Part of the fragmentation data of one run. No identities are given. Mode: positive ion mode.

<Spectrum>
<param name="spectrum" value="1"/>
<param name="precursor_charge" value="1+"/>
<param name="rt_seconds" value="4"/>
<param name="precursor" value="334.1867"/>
<mz>97.0980 99.0483 101.0537 113.0908 115.0340 131.1662 139.0293 141.1367 149.0382 157.1816 167.1165 169.0757 171.1247 187.2252 204.0968 249.0549 257.2000 271.1393 290.0593 299.0746 316.3437 317.1264</mz>
<relInt>40 25 38 26 37 12 11 10 22 15 27 27 40 11 11 13 15 13 8 29 38 100</relInt>
</Spectrum>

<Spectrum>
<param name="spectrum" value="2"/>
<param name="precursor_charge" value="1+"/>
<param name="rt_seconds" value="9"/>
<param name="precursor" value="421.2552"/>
<mz>97.0644 123.0809 166.2154 168.0884 172.0394 231.1152 248.1943 259.2381 307.1531 337.3199 361.1597 371.7655 403.3199</mz>
<relInt>55 100 47 47 47 46 54 50 68 56 57 45 49</relInt>
</Spectrum>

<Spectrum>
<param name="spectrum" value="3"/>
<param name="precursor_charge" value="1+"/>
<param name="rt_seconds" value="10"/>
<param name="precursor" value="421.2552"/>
<mz>122.9765 247.0044 263.1555 277.1793 289.9765 291.1926 301.1220 307.1733 322.9781 333.1937 337.0206 359.4174 361.0539 362.6839 363.3347 375.1383 376.9771 378.0837 385.2401 386.2836 403.2054 404.2094</mz>
<relInt>8 7 9 10 6 8 8 7 8 16 10 7 20 10 24 7 20 9 23 6 100 19</relInt>
</Spectrum>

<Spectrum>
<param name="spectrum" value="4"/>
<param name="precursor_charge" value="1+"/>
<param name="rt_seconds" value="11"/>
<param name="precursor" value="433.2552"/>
<mz>127.0768 211.0009 237.1793 248.9727 275.2202 289.1314 313.1670 319.1353 320.9904 322.9751 329.2039 345.1418 349.0052 356.3162 373.1047 375.2378 387.3676 389.0819 397.3101 398.1992 415.2442 416.2515</mz>
<relInt>9 13 9 9 18 11 24 17 46 28 17 33 9 13 41 28 9 18 15 20 100 65</relInt>
</Spectrum>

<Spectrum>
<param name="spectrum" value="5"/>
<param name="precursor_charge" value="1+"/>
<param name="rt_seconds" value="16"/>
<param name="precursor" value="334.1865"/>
<mz>97.0359 99.0369 101.1234 109.1134 111.0434 113.0704 115.0993 123.0366 125.0461 131.0970 141.0821 149.0566 155.0849 157.1128 167.0251 169.0383 171.1609 204.1604 257.1915 299.0890 315.9998 317.1165</mz>
<relInt>29 20 33 21 16 24 21 8 7 6 13 19 7 19 14 29 37 11 9 21 30 100</relInt>
</Spectrum>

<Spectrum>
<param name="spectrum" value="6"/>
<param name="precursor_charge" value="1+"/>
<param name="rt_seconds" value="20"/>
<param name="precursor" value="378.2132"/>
<mz>97.0643 99.0214 99.0442 101.0596 120.1554 123.0804 138.9916 141.0915 142.0987 286.8201 354.9253 360.1148 360.1898</mz>
<relInt>67 44 100 69 38 66 49 53 74 41 57 46 45</relInt>
</Spectrum>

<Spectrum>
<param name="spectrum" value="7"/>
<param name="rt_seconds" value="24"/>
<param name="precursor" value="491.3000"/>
<mz>123.0836 269.2809 305.2469 343.1644 361.4058 371.2502 387.2658 392.9936 403.2296 406.2561 409.1173 429.0766 430.4211 431.1747 433.3254 435.0576 447.1789 448.1580 449.2746 456.2139 473.2296 474.2308</mz>
<relInt>10 14 10 10 14 20 16 10 18 10 10 9 12 48 17 10 21 13 11 34 100 55</relInt>
</Spectrum>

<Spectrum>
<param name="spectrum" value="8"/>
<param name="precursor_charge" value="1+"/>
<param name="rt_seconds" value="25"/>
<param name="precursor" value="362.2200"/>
<mz>95.1190 97.1089 99.0034 111.1265 113.1174 115.0096 123.0797 137.1377 157.0449 249.0786 285.2196 295.0711 299.1868 302.1450 303.1493 304.2467 305.0545 316.8992 318.0282 327.1509 344.0769 345.0840</mz>
<relInt>6 9 21 5 11 7 8 4 9 4 4 5 6 9 5 5 4 10 4 17 24 100</relInt>
</Spectrum>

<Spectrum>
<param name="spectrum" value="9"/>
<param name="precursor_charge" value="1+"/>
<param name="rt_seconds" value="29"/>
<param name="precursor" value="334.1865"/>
<mz>97.0749 99.0541 101.0439 109.0702 111.1468 113.0786 115.1018 123.1240 127.1327 141.0353 149.0789 155.1511 157.0185 167.0652 169.2009 171.2224 257.1517 267.2450 275.1508 299.0803 316.2042 317.2228</mz>
<relInt>28 20 32 11 21 20 18 17 8 17 17 10 15 18 24 25 10 9 8 22 41 100</relInt>
</Spectrum>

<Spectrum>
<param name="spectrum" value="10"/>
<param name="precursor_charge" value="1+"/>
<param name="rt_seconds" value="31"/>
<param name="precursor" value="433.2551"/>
<mz>211.1404 271.0763 289.0639 291.1494 307.1275 313.1666 320.9328 322.9572 345.1310 348.9792 357.3945 359.1677 373.0202 374.9236 376.8842 389.1386 390.1335 391.1191 397.3257 398.2310 415.1132 416.1744</mz>
<relInt>15 13 19 10 8 9 30 34 30 8 8 9 46 7 7 16 8 7 17 10 100 88</relInt>
</Spectrum>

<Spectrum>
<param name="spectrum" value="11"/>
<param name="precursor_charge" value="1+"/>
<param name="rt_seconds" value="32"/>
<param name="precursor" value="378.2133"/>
<mz>97.0645 99.0441 101.0600 115.0743 122.9634 138.9900 164.8232 209.9979 360.1089</mz>
<relInt>100 93 50 77 47 50 75 51 80</relInt>
</Spectrum>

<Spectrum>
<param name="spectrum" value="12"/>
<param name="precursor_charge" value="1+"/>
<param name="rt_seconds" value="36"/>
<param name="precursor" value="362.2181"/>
<mz>97.0853 99.0816 101.0865 108.9738 113.1432 123.1213 141.1165 157.1322 199.2351 232.2340 275.2337 277.0850 285.2317 302.2216 303.0889 317.1194 327.2516 344.3713 345.2300</mz>
<relInt>13 12 8 5 9 5 6 12 4 5 5 4 8 12 8 8 11 24 100</relInt>
</Spectrum>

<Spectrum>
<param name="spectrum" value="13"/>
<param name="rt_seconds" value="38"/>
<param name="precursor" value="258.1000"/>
<mz>198.1685 213.1722 223.1930 240.2480 241.1252</mz>
<relInt>5 5 6 15 100</relInt>
</Spectrum>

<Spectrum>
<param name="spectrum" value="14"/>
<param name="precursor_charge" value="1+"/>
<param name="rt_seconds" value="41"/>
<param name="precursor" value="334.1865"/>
<mz>97.0438 99.0709 101.0709 111.1449 113.0757 115.1132 123.1649 131.1362 141.0428 149.0276 155.1585 157.1507 167.1822 169.1780 171.0858 227.0823 257.1856 271.0966 289.2139 299.1805 316.1533 317.1317</mz>
<relInt>26 15 21 12 28 20 14 9 9 18 10 16 12 20 26 8 7 10 7 27 24 100</relInt>
</Spectrum>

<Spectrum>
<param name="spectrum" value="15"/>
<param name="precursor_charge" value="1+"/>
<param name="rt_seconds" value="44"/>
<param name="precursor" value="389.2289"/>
<mz>183.0860 195.2432 197.1125 245.1443 257.1123 269.2478 285.0710 291.2802 299.2751 301.3043 315.1881 327.1273 329.1852 331.2906 332.0760 333.1482 343.2681 344.9930 353.2525 354.1821 371.3190 372.2856</mz>
<relInt>6 6 6 5 8 21 6 8 6 6 7 7 40 9 8 8 9 25 14 13 100 79</relInt>
</Spectrum>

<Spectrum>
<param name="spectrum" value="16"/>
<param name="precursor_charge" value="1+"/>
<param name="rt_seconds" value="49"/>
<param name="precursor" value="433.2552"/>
<mz>141.1535 271.1116 275.1449 289.1788 313.2234 319.1349 320.9380 322.9053 329.1075 333.2749 335.1036 345.0434 359.2130 373.0498 375.1534 389.2489 391.1587 397.3715 398.3122 403.0903 415.1789 416.2209</mz>
<relInt>7 6 11 11 15 8 21 15 13 14 9 29 6 27 16 11 8 8 22 6 100 78</relInt>
</Spectrum>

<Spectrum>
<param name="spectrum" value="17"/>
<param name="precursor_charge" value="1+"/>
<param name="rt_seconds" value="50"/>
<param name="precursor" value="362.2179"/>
<mz>99.0671 111.0648 113.1106 137.0757 141.0879 157.1474 169.0609 176.2005 215.2094 232.2289 275.1151 277.0080 285.1700 299.1454 302.2647 303.1487 317.2681 318.1240 327.0814 344.3209 345.1817</mz>
<relInt>18 7 11 6 4 16 5 4 8 7 5 7 6 6 8 10 5 5 24 32 100</relInt>
</Spectrum>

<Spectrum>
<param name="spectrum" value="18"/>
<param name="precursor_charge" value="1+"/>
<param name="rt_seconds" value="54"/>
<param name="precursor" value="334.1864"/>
<mz>97.0584 99.0627 101.0770 109.1076 111.0432 113.1343 115.0937 123.1002 131.1504 141.1725 149.0499 157.0378 167.1409 169.1022 171.0730 187.0973 257.1156 271.1312 274.2334 299.1556 316.1759 317.1040</mz>
<relInt>44 12 56 25 15 32 34 17 15 21 24 18 24 39 48 11 19 13 14 33 34 100</relInt>
</Spectrum>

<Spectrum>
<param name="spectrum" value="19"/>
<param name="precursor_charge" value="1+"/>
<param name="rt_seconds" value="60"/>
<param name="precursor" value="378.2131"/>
<mz>99.0990 101.1388 109.0368 113.0352 115.0774 123.1124 127.0880 137.1207 141.1820 156.9587 234.1217 247.8453 248.9654 293.0512 304.1790 315.1143 318.2309 319.0894 337.2458 343.1819 360.2349 361.1447</mz>
<relInt>36 17 13 17 15 21 14 13 19 25 13 14 12 17 15 18 33 16 27 31 93 100</relInt>
</Spectrum>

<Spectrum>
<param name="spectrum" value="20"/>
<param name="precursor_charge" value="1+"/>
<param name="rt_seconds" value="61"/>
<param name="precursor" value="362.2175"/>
<mz>97.1269 101.1008 111.0227 113.0267 123.0668 157.1498 285.1971 299.0339 302.0995 303.0364 327.1204 345.1739</mz>
<relInt>18 7 7 9 5 10 4 6 10 7 26 100</relInt>
</Spectrum>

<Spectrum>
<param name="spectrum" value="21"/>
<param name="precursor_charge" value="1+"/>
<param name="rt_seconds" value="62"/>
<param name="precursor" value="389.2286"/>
<mz>209.0688 211.1343 269.2215 271.0937 273.2770 285.1549 301.2200 307.1907 329.0823 331.0440 331.9804 333.2190 335.2280 340.2062 343.2043 345.1501 353.1490 354.1659 361.8930 371.2491 372.2379 380.3421</mz>
<relInt>8 10 8 11 12 9 15 16 42 16 9 12 9 7 11 21 18 20 13 100 95 9</relInt>
</Spectrum>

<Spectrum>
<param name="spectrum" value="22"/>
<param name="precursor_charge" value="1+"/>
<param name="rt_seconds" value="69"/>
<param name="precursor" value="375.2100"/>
<mz>189.0829 213.2485 233.0771 245.2598 261.2089 271.0503 287.2012 291.0173 301.3287 313.1681 315.1429 317.1661 319.2237 329.1845 330.2715 331.1485 333.3239 339.2071 340.1231 347.2404 357.2455 358.1528</mz>
<relInt>6 10 8 7 10 7 12 7 10 12 20 17 37 9 6 8 6 11 9 6 100 50</relInt>
</Spectrum>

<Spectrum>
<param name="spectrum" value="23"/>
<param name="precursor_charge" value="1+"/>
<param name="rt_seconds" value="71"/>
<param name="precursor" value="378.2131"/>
<mz>95.0007 97.0646 99.0439 111.0807 113.0594 115.0755 123.0809 131.8796 142.0971 146.8858 202.9364 213.1088 286.8393 293.1139</mz>
<relInt>40 100 97 47 62 68 44 36 38 37 31 35 37 34</relInt>
</Spectrum>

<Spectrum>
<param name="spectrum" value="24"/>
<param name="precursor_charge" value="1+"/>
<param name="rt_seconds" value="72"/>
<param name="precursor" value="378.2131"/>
<mz>95.0711 97.0636 99.0899 111.0923 113.1029 123.1358 137.1002 141.0360 157.1479 191.1149 195.1848 248.1678 295.0666 318.0814 319.1530 320.1216 322.1431 334.9302 336.8587 343.0039 360.1658 361.1379</mz>
<relInt>9 24 29 10 21 18 10 18 18 8 7 23 9 11 9 7 11 8 18 21 78 100</relInt>
</Spectrum>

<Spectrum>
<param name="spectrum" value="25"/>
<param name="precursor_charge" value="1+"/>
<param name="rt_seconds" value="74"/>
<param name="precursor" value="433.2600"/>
<mz>127.1715 271.1868 289.1651 313.1428 318.9834 320.9811 322.9494 345.1701 349.0683 359.1021 369.9798 371.2084 373.0232 375.0299 385.2313 388.9623 397.3602 398.2982 401.2830 415.1771 416.2043 433.2556</mz>
<relInt>9 6 8 8 9 22 11 6 5 13 7 6 15 15 6 11 9 9 5 60 67 100</relInt>
</Spectrum>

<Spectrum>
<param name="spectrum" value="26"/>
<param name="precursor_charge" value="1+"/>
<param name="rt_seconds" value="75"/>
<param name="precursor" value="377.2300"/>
<mz>123.1668 151.1349 239.1838 269.1112 271.0944 279.0528 289.0919 295.6745 299.3114 302.1248 303.2246 315.1548 317.0469 318.1229 319.1662 331.2467 332.9749 335.1239 341.3133 342.1092 359.1748 360.2462</mz>
<relInt>6 6 5 6 5 8 13 5 5 6 10 10 39 5 15 6 11 9 6 10 100 21</relInt>
</Spectrum>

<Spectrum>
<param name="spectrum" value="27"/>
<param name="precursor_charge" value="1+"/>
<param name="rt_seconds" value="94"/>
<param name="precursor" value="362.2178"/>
<mz>97.0585 99.0607 101.0790 111.1200 113.1155 123.0425 157.0783 171.2096 181.2089 213.1693 215.0679 274.0862 277.0979 285.2377 299.2004 302.1933 302.9603 319.2095 327.1485 344.1548 345.2612</mz>
<relInt>9 14 9 4 7 10 6 4 5 6 7 4 5 4 7 15 6 6 21 15 100</relInt>
</Spectrum>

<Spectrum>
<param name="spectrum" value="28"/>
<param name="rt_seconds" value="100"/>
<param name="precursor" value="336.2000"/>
<mz>97.0899 101.0264 113.1324 114.9956 123.0972 157.0491 169.0304 189.1210 201.0721 243.0514 247.1880 249.2338 251.0267 272.9345 276.0184 276.9453 277.9581 278.9653 290.1520 300.9973 318.1830 319.1021</mz>
<relInt>13 14 7 8 16 11 21 8 7 7 7 10 12 12 12 15 9 11 8 37 100 82</relInt>
</Spectrum>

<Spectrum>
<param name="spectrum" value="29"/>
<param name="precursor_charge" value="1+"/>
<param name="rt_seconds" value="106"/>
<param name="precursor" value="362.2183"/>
<mz>99.0200 115.1412 121.1311 139.0453 157.1125 288.1164 298.2012 299.1288 302.2464 303.0880 327.1584 344.1854 345.2243</mz>
<relInt>15 5 5 4 10 5 4 4 12 7 19 28 100</relInt>
</Spectrum>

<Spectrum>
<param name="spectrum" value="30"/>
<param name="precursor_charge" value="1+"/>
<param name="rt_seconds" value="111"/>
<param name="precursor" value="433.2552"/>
<mz>211.2100 219.0255 271.2146 275.2389 285.2659 289.0511 299.2528 300.8695 313.0228 319.2068 320.9742 323.0266 335.1612 345.1537 359.0551 373.0904 375.1553 389.0496 397.2998 398.2836 415.3144 416.2173</mz>
<relInt>16 8 9 21 11 11 8 8 26 12 30 41 8 31 8 45 22 19 9 15 100 88</relInt>
</Spectrum>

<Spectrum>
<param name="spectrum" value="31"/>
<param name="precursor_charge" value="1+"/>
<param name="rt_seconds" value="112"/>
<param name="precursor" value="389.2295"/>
<mz>123.0348 223.1180 241.1354 269.1889 275.1085 289.0227 291.2279 294.9000 301.2001 312.3689 329.0413 330.1204 331.1671 343.2840 345.2113 347.2439 353.2096 354.1847 357.1749 371.1583 372.2206 384.1499</mz>
<relInt>7 7 9 9 11 9 7 8 10 7 40 8 20 7 15 9 19 19 8 66 100 8</relInt>
</Spectrum>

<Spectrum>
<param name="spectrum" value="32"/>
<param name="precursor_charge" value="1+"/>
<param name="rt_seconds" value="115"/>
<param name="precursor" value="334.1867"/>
<mz>97.1217 99.0477 101.0785 109.1092 111.1298 113.0690 115.0855 123.1131 141.0556 149.0508 155.1465 157.1562 167.1394 169.1032 171.1552 204.1372 257.1280 267.2059 271.0481 299.1536 316.2526 317.1186</mz>
<relInt>44 29 46 23 22 33 28 16 17 26 19 11 21 32 46 17 13 12 10 24 32 100</relInt>
</Spectrum>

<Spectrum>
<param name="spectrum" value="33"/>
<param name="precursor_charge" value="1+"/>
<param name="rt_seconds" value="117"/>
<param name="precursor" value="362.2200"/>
<mz>97.1066 99.0686 101.0779 113.0790 115.0879 123.1446 125.1154 157.0021 169.1612 214.9723 277.0798 299.0256 302.1443 303.0585 326.2555 327.0912 344.2658 345.1568</mz>
<relInt>13 16 13 10 5 6 5 14 5 5 4 7 5 7 4 15 24 100</relInt>
</Spectrum>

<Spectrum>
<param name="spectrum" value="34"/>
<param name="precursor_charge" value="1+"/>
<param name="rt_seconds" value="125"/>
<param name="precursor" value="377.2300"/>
<mz>193.1715 195.2270 219.1957 223.0722 237.2147 261.0363 273.1725 280.1993 289.1783 293.1722 295.1581 305.1322 314.2626 317.0278 319.1341 331.2108 333.1316 341.3858 342.2568 349.3065 359.2276 360.3004</mz>
<relInt>6 5 6 5 5 8 6 5 14 7 8 6 5 26 12 6 17 7 16 5 100 23</relInt>
</Spectrum>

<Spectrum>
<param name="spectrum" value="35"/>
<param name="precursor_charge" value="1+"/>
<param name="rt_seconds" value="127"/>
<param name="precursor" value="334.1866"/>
<mz>97.0802 99.1015 101.0780 109.1385 111.0106 113.1132 115.1231 125.0590 131.0550 143.0561 149.1040 155.1607 157.0522 167.0294 169.1553 171.0959 204.1378 257.1068 274.1851 299.2029 316.2266 317.1299</mz>
<relInt>42 26 28 17 17 24 14 8 12 8 21 13 14 25 26 33 8 16 9 22 26 100</relInt>
</Spectrum>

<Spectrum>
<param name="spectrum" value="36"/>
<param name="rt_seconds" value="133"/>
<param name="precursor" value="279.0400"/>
<mz>183.0842 197.0899 201.0629 205.0999 215.0752 229.0394 243.0478 247.0060 261.0192</mz>
<relInt>49 54 67 6 87 17 22 60 100</relInt>
</Spectrum>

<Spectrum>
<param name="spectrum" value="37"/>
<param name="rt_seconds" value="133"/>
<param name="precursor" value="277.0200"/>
<mz>147.0211 181.0266 199.0371 213.0529 244.9981 259.0139</mz>
<relInt>7 18 100 7 95 8</relInt>
</Spectrum>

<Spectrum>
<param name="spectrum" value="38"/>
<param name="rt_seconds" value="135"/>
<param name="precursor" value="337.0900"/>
<mz>123.0978 219.1683 238.8552 249.2327 253.2514 259.0806 262.1545 275.1293 277.1903 279.1366 291.1783 293.0459 294.1390 295.1683 301.1595 305.2235 309.2822 318.2744 319.1496 320.1238</mz>
<relInt>6 5 7 6 4 4 4 7 16 10 17 22 15 8 16 11 7 7 100 16</relInt>
</Spectrum>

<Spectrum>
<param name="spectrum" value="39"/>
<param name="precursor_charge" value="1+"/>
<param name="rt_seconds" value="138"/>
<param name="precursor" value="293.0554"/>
<mz>197.0983 215.0742 243.0118 261.0104 275.0724</mz>
<relInt>39 100 12 94 56</relInt>
</Spectrum>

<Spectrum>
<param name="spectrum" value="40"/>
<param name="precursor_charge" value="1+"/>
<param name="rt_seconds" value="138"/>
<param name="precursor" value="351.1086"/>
<mz>165.1510 171.0757 191.0955 192.2067 211.1367 215.2170 218.2060 231.0782 255.0366 257.2840 267.3329 285.0760 289.3509 292.9593 307.3636 308.2663 309.0983 316.1581 318.2732 319.1609 333.0447 334.0501</mz>
<relInt>6 32 15 12 10 6 18 7 12 6 6 6 10 50 6 18 13 13 6 16 100 34</relInt>
</Spectrum>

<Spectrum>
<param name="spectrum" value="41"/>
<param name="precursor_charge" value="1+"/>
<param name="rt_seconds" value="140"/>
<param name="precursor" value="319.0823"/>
<mz>97.0813 111.0434 169.1483 170.1946 171.1493 198.8531 205.1687 223.1073 241.2027 243.0905 243.9990 255.0493 259.1702 261.9306 276.0972 277.1269 287.3326 296.8798 299.1131 301.2060 302.1491 310.2821</mz>
<relInt>82 38 53 65 45 37 53 48 66 100 31 75 38 32 61 60 74 79 53 88 60 54</relInt>
</Spectrum>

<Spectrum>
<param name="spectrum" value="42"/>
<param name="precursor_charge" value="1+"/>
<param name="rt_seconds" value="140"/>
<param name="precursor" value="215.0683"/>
<mz>71.0852 83.1004 97.0172 101.0697 119.0691 165.0010</mz>
<relInt>6 18 11 24 100 11</relInt>
</Spectrum>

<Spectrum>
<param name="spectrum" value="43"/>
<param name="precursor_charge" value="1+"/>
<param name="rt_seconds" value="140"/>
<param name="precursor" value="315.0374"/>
<mz>136.0618 219.0575 282.9996 284.0967 296.1337 297.1519 298.1868</mz>
<relInt>13 4 100 7 12 15 4</relInt>
</Spectrum>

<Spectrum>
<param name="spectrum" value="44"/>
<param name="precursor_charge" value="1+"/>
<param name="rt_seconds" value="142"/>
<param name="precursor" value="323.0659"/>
<mz>197.0202 227.0472 239.1303 245.0094 272.9832 280.1515 290.9915 305.0254</mz>
<relInt>24 27 5 100 17 11 77 38</relInt>
</Spectrum>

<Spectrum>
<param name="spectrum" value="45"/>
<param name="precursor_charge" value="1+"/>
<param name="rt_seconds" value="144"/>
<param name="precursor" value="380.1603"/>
<mz>97.0982 249.2577 261.0918 267.1427 279.1190 293.0742 293.7910 306.1131 320.1306 321.0994 345.2773 348.3233 361.3614 362.2984 363.2070 371.4300 374.1118</mz>
<relInt>4 4 7 10 5 71 5 6 11 9 8 13 15 45 16 100 15</relInt>
</Spectrum>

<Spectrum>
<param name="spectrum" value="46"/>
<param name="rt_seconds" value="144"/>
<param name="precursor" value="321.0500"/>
<mz>195.0224 243.0356 261.0656 279.0139 289.0174 303.2476</mz>
<relInt>100 6 10 49 7 7</relInt>
</Spectrum>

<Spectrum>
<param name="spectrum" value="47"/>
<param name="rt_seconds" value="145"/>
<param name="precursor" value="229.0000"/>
<mz>116.9893 147.0308 165.0234 198.9782 211.1062</mz>
<relInt>12 36 100 8 7</relInt>
</Spectrum>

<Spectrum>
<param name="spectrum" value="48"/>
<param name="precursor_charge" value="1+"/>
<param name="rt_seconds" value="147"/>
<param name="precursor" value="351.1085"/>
<mz>157.0908 160.9987 172.1697 192.1275 193.1391 197.1556 210.2383 218.1913 219.1858 223.2173 237.1125 238.0762 251.1176 263.0352 287.7275 291.0497 292.0974 293.1769 309.0604 315.2825 332.3138 333.2298</mz>
<relInt>7 9 8 11 12 18 45 28 13 18 34 28 18 33 11 43 10 19 19 7 25 100</relInt>
</Spectrum>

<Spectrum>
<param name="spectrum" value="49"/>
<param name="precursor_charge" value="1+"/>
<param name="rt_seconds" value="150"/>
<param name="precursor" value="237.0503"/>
<mz>119.0781 205.0795 219.2545</mz>
<relInt>22 100 15</relInt>
</Spectrum>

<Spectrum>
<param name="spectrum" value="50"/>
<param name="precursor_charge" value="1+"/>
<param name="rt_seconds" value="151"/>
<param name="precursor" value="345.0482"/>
<mz>175.0978 262.9899 285.1255 302.1172 312.9831 313.8133 327.2399 328.2650</mz>
<relInt>6 27 5 18 100 8 34 40</relInt>
</Spectrum>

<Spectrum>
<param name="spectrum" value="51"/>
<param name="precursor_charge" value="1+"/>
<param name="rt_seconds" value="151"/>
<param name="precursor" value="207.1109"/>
<mz>81.0080 91.1158 113.0755 115.0635 117.1525 131.1241 133.0481 135.0728 137.0261 165.1323 175.0475 179.2039 189.0938 189.9925</mz>
<relInt>7 5 9 6 14 35 47 5 9 43 7 11 100 16</relInt>
</Spectrum>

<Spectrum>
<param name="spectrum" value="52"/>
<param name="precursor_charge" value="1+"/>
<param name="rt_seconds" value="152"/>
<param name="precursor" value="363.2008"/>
<mz>99.8962 111.1008 128.9538 149.9148 162.9279 193.0946 199.1038 201.1888 215.0769 242.7887 251.3062 301.1358 307.7573 331.1492</mz>
<relInt>10 10 16 8 10 41 16 11 100 10 10 12 9 16</relInt>
</Spectrum>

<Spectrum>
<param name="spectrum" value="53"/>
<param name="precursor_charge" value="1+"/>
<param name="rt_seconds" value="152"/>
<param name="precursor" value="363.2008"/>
<mz>193.0977 215.0651 263.1032 275.3245 281.1407 288.2497 297.1632 303.1301 305.2681 327.2238 330.3127 331.1886 345.2936 346.2681 354.3326</mz>
<relInt>100 29 6 8 16 4 4 16 7 4 7 7 8 6 8</relInt>
</Spectrum>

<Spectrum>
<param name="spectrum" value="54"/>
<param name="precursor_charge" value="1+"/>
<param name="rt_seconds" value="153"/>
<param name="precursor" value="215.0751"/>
<mz>83.0487 97.0092 101.0735 119.0639 150.1024 164.9977</mz>
<relInt>18 11 24 100 5 11</relInt>
</Spectrum>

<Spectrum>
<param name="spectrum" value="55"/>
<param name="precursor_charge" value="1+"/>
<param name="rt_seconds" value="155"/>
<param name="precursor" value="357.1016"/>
<mz>164.9208 193.0951 215.0775 237.0502 261.0525 301.0226</mz>
<relInt>8 100 15 29 5 89</relInt>
</Spectrum>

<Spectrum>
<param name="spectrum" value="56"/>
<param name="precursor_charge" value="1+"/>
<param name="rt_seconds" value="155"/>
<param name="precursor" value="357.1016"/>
<mz>193.0951 275.0957 297.0466 301.0362 348.8774</mz>
<relInt>100 4 22 60 6</relInt>
</Spectrum>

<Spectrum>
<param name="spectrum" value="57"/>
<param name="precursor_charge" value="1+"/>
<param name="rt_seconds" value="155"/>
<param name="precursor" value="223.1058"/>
<mz>117.0949 133.1130 134.9514 149.0909 150.0326 158.9772 160.1707 161.0416 163.1276 165.1749 177.1518 179.1044 181.0985 191.0641 195.1317 205.1678 206.1388</mz>
<relInt>30 14 6 11 4 24 5 12 17 8 14 9 22 100 12 72 33</relInt>
</Spectrum>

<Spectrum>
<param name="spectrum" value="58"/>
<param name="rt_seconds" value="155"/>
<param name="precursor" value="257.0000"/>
<mz>123.9442 124.9520 159.0807 164.0086 193.0353 197.0901 256.9974</mz>
<relInt>1 11 1 7 2 1 100</relInt>
</Spectrum>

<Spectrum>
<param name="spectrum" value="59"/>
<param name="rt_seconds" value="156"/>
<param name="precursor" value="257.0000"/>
<mz>111.1143 125.0039 131.0320 153.1337 155.0623 159.0357 159.8858 164.0017 175.1095 181.9904 193.0378 196.2225 197.1463 214.2077 225.1380 238.1934 239.1657 240.1241</mz>
<relInt>9 9 6 4 27 100 5 21 13 6 10 5 7 5 11 8 19 5</relInt>
</Spectrum>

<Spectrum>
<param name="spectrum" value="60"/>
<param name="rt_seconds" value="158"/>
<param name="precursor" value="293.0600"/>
<mz>128.9496 197.0162 215.0502 242.9908 260.9536 275.0128</mz>
<relInt>19 42 99 14 100 58</relInt>
</Spectrum>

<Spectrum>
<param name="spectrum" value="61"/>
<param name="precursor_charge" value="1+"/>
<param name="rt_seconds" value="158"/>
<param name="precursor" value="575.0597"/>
<mz>133.0860 152.9650 246.9243 256.9969 258.0011 258.9926 283.0111 299.0384 315.0377 364.0263 429.0173 493.1137 575.0529</mz>
<relInt>4 9 5 22 6 13 81 100 81 12 6 22 4</relInt>
</Spectrum>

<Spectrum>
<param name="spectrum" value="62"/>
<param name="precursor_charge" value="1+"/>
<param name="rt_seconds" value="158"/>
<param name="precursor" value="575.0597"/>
<mz>282.9435 315.0067 411.0410 428.9269 493.0138 531.0374</mz>
<relInt>99 100 6 12 34 9</relInt>
</Spectrum>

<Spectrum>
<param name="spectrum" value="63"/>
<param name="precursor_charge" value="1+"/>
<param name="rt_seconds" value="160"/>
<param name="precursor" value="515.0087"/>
<mz>104.9923 186.9957 268.9990</mz>
<relInt>33 100 48</relInt>
</Spectrum>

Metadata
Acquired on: LTQ Velos ETD
Preparation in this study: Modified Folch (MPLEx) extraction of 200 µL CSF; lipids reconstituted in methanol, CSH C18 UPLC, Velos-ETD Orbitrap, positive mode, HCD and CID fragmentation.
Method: lipidomics LC-MS/MS positive mode
Run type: pooled QC
Project: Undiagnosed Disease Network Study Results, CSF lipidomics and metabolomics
